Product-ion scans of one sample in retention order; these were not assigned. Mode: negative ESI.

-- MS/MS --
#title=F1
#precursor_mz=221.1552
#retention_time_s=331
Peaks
* 221.1561;100

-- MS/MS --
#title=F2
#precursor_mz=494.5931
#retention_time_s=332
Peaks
* 126.9048;100

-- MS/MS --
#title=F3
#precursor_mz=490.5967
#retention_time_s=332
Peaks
* 126.9061;100

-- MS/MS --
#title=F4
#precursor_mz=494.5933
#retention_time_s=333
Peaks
* 126.9047;100

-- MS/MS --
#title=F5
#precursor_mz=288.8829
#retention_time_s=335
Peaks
* 188.9380;100

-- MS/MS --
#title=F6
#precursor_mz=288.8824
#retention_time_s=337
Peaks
* 126.9050;100

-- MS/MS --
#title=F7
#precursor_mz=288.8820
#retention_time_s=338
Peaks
* 262.9073;100

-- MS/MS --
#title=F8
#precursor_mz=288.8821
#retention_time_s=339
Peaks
* 182.9246;100

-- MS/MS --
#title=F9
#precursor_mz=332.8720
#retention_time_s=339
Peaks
* 188.9313;50
* 188.9393;100

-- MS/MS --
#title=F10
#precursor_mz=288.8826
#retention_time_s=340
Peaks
* 126.9062;100

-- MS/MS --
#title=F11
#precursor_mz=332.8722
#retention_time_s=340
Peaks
* 216.9285;100

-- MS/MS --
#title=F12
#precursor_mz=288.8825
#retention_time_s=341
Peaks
* 156.9416;77
* 188.9389;100
* 206.9484;58

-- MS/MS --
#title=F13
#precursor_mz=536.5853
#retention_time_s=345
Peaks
* 284.7430;100

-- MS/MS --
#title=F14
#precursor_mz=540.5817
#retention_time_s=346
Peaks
* 126.9053;100

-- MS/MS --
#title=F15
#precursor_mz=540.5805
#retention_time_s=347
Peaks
* 126.9060;100

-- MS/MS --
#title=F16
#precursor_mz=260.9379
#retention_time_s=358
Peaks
* 222.9135;100

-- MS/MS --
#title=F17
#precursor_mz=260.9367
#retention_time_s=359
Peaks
* 110.9623;100

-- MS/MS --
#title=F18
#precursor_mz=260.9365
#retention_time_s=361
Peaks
* 261.0543;100

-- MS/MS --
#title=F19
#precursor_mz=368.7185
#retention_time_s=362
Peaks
* 209.1546;100

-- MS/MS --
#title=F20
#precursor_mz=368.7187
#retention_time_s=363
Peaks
* 209.1572;100

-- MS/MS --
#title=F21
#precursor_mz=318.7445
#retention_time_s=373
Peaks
* 154.9285;100

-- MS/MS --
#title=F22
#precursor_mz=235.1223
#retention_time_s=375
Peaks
* 177.0944;47
* 218.0943;49
* 235.1206;100

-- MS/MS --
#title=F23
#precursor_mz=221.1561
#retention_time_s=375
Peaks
* 182.9262;25
* 221.1544;100

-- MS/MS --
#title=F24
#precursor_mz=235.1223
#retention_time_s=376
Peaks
* 177.0932;100
* 217.1084;60
* 235.1214;83

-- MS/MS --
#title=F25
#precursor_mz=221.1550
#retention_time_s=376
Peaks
* 116.9526;29
* 221.1567;100

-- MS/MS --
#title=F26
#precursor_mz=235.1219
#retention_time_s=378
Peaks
* 177.0933;52
* 220.0988;59
* 235.1227;100

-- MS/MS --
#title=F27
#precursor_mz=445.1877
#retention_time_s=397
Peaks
* 126.9045;100

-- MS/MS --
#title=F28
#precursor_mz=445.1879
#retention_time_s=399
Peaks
* 372.8526;100

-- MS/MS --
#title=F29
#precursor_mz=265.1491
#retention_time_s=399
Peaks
* 246.1652;40
* 265.1497;100

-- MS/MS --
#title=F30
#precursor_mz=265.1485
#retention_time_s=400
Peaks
* 265.1508;100

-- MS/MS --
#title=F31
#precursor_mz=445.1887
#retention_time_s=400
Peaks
* 218.8344;100
* 393.3648;95

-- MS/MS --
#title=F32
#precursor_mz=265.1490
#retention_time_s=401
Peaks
* 265.1483;100

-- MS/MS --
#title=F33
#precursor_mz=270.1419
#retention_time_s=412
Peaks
* 206.9531;100

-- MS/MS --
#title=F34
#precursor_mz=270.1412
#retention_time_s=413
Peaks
* 270.1397;100

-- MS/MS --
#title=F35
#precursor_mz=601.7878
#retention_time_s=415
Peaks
* 116.9286;98
* 130.0212;100

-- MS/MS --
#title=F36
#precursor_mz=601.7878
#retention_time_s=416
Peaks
* 126.9062;100

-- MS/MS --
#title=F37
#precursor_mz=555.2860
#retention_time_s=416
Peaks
* 555.2854;100

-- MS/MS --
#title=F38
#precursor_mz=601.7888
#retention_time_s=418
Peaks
* 126.9058;100

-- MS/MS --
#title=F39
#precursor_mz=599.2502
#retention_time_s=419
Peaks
* 117.9299;51
* 126.9103;49
* 228.9793;61
* 381.1713;68
* 423.1823;100

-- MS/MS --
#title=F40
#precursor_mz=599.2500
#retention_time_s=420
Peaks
* 423.1760;100

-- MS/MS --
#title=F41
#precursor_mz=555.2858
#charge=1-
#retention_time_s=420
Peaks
* 225.0085;2
* 555.2851;100

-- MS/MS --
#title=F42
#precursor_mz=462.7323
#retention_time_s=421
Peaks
* 126.9046;94
* 212.9318;100

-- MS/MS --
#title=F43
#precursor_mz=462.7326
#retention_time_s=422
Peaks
* 126.9056;100

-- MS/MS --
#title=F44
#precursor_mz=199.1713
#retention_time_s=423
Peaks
* 116.9508;100

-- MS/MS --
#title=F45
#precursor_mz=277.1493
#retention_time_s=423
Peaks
* 277.1414;81
* 277.1514;100

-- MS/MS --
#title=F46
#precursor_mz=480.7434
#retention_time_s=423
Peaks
* 126.9043;100
* 126.9356;86

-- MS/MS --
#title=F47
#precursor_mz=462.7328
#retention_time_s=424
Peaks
* 297.1498;100

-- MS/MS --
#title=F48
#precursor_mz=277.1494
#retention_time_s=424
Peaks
* 277.1472;100

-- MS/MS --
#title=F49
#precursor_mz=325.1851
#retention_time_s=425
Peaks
* 183.0108;21
* 325.1850;100

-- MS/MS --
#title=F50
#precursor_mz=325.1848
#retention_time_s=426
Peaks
* 325.1848;100

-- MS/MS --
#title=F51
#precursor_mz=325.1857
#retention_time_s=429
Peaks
* 183.0105;9
* 325.1856;100

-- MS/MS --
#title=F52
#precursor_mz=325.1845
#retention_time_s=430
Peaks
* 183.0078;9
* 325.1853;100

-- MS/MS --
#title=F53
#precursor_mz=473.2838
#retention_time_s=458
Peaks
* 366.8392;35
* 473.2805;100

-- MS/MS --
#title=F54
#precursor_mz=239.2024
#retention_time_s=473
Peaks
* 221.0685;100
* 239.2023;57

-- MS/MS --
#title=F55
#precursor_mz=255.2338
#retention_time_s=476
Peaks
* 255.2320;100

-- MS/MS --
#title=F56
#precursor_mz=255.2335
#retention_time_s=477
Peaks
* 127.4219;24
* 255.2341;100

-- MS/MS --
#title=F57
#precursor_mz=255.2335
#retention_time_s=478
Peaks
* 255.2336;100

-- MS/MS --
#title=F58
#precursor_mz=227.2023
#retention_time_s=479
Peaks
* 188.9414;11
* 227.2019;100

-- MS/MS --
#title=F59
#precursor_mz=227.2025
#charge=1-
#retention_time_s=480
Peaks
* 227.2018;100

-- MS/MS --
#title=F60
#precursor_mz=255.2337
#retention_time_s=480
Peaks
* 140.5671;7
* 255.2339;100

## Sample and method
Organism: Asparagopsis taxiformis
MS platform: Bruker timsTOF
Sampling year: 2023
Material: gametophyte thalli
Time: Spring
Extract: crude extract
Study: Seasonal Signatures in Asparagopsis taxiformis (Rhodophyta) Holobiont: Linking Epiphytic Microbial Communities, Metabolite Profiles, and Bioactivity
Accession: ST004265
